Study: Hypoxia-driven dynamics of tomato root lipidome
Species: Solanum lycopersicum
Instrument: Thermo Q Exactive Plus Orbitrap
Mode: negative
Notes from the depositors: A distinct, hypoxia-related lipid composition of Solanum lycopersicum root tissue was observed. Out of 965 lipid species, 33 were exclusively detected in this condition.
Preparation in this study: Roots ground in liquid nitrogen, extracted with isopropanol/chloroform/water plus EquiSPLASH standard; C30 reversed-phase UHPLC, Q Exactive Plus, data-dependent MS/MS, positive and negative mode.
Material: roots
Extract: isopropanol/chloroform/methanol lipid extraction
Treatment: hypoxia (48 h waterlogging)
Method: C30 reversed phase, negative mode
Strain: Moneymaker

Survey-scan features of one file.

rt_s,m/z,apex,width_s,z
2442,193.9308,7.0e4,3,-
2443,131.9144,3.0e5,57,-
2443,144.9165,7.5e4,8,-
2443,117.9177,3.4e5,9,-
2443,115.9153,6.8e4,13,-
2444,133.9223,4.1e5,5,-
2446,144.9175,7.1e4,11,-
2446,193.9307,6.5e4,5,-
2447,115.9607,5.6e4,4,-
2449,100.9245,2.8e5,2,-
2449,115.9153,7.3e4,10,-
2449,118.9228,4.3e5,5,-
2449,114.9327,2.8e5,3,-
2450,130.9277,2.2e5,24,-
2450,113.0230,6.9e4,15,-
2450,193.9309,6.9e4,4,-
2450,144.9790,6.9e4,3,-
2452,144.8663,7.4e4,11,-
2452,115.8792,7.7e4,6,-
2454,115.9155,8.4e4,9,-
2454,118.9248,3.8e5,4,-
2455,100.9245,2.9e5,3,-
2455,114.9327,2.9e5,3,-
2457,131.9144,2.7e5,7,-
